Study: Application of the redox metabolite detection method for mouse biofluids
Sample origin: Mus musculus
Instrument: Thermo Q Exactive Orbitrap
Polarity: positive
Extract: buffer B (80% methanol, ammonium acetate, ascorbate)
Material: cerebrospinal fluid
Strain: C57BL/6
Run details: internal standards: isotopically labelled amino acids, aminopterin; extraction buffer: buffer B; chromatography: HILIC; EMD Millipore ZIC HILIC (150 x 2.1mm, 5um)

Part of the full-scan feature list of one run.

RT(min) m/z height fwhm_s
11.36 104.107 2.7e6 20
11.47 74.096 5.7e6 24
11.47 114.091 5.2e5 22
11.58 74.096 5.6e6 11
11.62 139.018 1.2e5 20
11.65 156.948 1.6e5 15
11.65 217.007 9.6e4 18
11.80 619.166 4.1e5 13
11.80 75.100 3.3e5 92
11.80 310.086 1.3e5 15
11.80 221.149 9.3e4 15
11.84 164.920 2.6e5 20
11.87 142.939 2.2e5 18
11.87 262.887 1.0e5 13
11.95 74.096 6.3e6 15
12.06 203.150 1.8e5 20
12.27 74.096 6.2e6 11
12.42 139.018 1.2e5 20
12.53 74.096 5.6e6 11
12.57 128.953 7.3e5 48
12.68 74.096 5.3e6 11
12.68 139.018 1.4e5 26
12.71 74.096 5.2e6 9
12.79 74.096 5.9e6 7
12.79 189.160 7.3e5 20
12.97 114.091 5.3e5 9
12.97 97.991 1.7e5 544
12.97 162.076 1.7e5 11
12.97 139.018 1.4e5 85
12.97 147.076 9.1e4 11
13.00 74.096 6.7e6 22
13.00 191.139 4.6e5 22
13.11 162.929 1.0e5 306
13.19 75.100 2.9e5 28
13.22 114.091 5.0e5 22
13.33 74.096 6.3e6 18
13.41 161.128 1.2e5 24
13.52 74.096 6.3e6 13
13.55 136.950 1.1e5 435
13.59 114.091 4.9e5 15
13.73 157.170 1.8e5 73
13.81 128.953 7.6e5 191
14.08 147.113 1.8e6 21
14.08 130.086 9.5e5 21
14.08 114.091 5.2e5 8
14.13 135.102 3.9e5 26
14.13 191.077 1.2e5 22
14.18 74.096 6.8e6 14
14.18 155.127 7.7e5 24
14.18 137.103 3.7e5 24
14.28 246.181 1.8e5 20
14.30 74.096 5.9e6 9
14.40 74.096 8.1e6 21
14.40 175.119 1.1e6 6
14.45 114.091 5.0e5 20
14.48 139.018 1.1e5 27
14.50 139.123 4.8e5 20
14.63 139.123 5.8e5 8
14.66 74.096 7.2e6 6
14.66 175.119 6.2e6 15
14.73 139.123 7.0e5 8
14.73 184.130 1.0e5 30
14.76 176.116 9.8e4 27
14.83 135.102 4.1e5 57
14.86 185.127 7.5e6 29
14.86 184.124 3.6e5 29
14.86 339.264 2.2e5 306
15.03 139.018 1.0e5 17
15.08 74.096 7.6e6 36
15.31 114.091 5.3e5 12
15.36 139.123 9.3e5 38
15.38 135.102 3.8e5 11
15.41 114.091 5.0e5 12
15.51 75.100 3.6e5 18
15.54 135.102 3.8e5 92
15.64 74.096 5.0e6 6
15.66 113.107 3.9e5 74
15.69 114.091 5.3e5 12
15.69 139.018 1.1e5 92
15.81 114.091 5.2e5 17
15.94 128.953 6.3e5 8
16.06 74.096 6.3e6 6
16.24 114.091 5.4e5 14
16.26 139.123 1.1e6 65
16.26 111.092 2.1e5 237
16.29 74.096 7.6e6 20
16.52 74.096 6.9e6 26
16.67 139.123 1.1e6 45
16.87 74.096 7.2e6 8
16.89 114.091 5.3e5 27
16.94 139.018 9.7e4 23
17.07 74.096 5.3e6 11
17.14 374.903 1.3e5 225
17.17 143.040 2.7e5 127
17.17 139.018 9.7e4 30
17.19 114.091 5.3e5 32
17.24 135.102 3.5e5 15
17.37 74.096 6.6e6 24
17.50 143.040 2.7e5 17
17.55 139.018 9.5e4 11
17.57 74.096 4.9e6 8
17.60 114.091 5.2e5 14
17.62 74.096 6.5e6 11
17.62 104.071 1.3e5 152
17.70 143.040 3.1e5 27
17.77 113.107 5.1e5 183
17.87 351.937 8.8e4 186
18.00 74.096 5.6e6 11
18.00 198.001 1.5e5 222
18.02 114.091 5.5e5 26
18.02 123.040 2.0e5 118
18.05 297.960 1.0e5 223
18.05 274.944 9.5e4 207
18.13 74.096 5.8e6 18
18.20 135.102 3.6e5 86
18.28 197.017 1.4e5 154
18.33 114.091 5.1e5 15
18.33 273.960 9.0e4 187
18.43 74.096 5.4e6 17
18.45 128.953 7.0e5 139
18.53 114.091 5.6e5 21
18.68 296.926 1.7e5 152
18.70 128.953 8.7e5 15
18.70 75.100 3.1e5 33
18.78 143.040 3.2e5 54
18.83 74.096 5.5e6 30
18.83 139.123 1.1e6 131
18.83 135.102 3.5e5 15
18.83 102.128 1.9e5 92
18.88 128.953 1.1e6 6
18.88 74.098 9.1e4 6
18.93 114.091 5.2e5 8
19.01 128.953 1.7e6 6
19.11 202.921 2.1e5 71
19.11 218.949 1.2e5 57
19.11 186.944 1.2e5 69
19.11 268.893 1.1e5 17
19.11 226.936 1.1e5 24
19.13 128.953 3.3e6 8
19.18 180.964 1.5e5 72
19.18 308.885 1.1e5 23
19.21 74.096 4.8e6 11
19.28 114.091 5.6e5 29
19.46 135.101 3.7e5 38
19.48 128.948 1.1e5 23
19.48 128.957 9.1e4 38
19.48 844.773 9.1e4 42
19.51 212.032 1.6e5 36
19.51 625.785 1.2e5 33
19.51 316.188 1.1e5 59
19.53 128.953 1.9e7 15
19.53 168.946 1.8e6 15
19.56 541.819 1.5e5 47
19.58 424.864 3.5e5 44
19.58 234.077 2.5e5 47
19.58 698.791 1.7e5 45
19.58 742.756 9.8e4 45
19.58 157.083 9.3e4 36
19.58 275.913 9.1e4 39
19.61 139.123 8.5e5 17
19.61 128.948 1.3e5 20
19.61 738.810 9.4e4 44
19.63 605.791 1.4e5 38
19.63 698.764 1.3e5 44
19.66 380.874 1.1e6 45
19.66 446.845 9.6e5 47
19.66 552.810 6.5e5 47
19.66 486.838 6.0e5 45
19.66 208.938 5.0e5 36
19.66 314.902 3.0e5 44
19.66 592.802 2.7e5 47
19.66 508.846 2.1e5 44
19.66 764.737 1.8e5 44
19.66 420.866 1.5e5 48
19.66 804.757 1.3e5 47
19.66 826.738 1.3e5 44
19.66 354.894 1.3e5 45
19.66 398.884 9.5e4 45
19.66 760.792 9.4e4 42
19.68 128.953 2.3e7 11
19.68 234.917 4.4e6 36
19.68 274.910 3.3e6 39
19.68 168.946 2.2e6 11
19.68 340.881 1.6e6 41
19.68 318.899 5.6e5 36
19.68 658.773 3.8e5 42
19.68 402.882 3.5e5 42
19.68 252.928 3.2e5 36
19.68 530.829 2.5e5 44
19.68 592.828 2.1e5 45
19.68 140.971 1.9e5 80
19.68 486.864 1.4e5 42
19.68 782.774 1.3e5 42
19.71 296.917 3.0e5 36
19.71 720.774 1.8e5 44
19.71 654.828 1.7e5 42
19.71 570.846 1.4e5 42
19.71 128.958 1.3e5 38
19.73 114.091 5.8e5 23
19.73 358.892 2.1e5 47
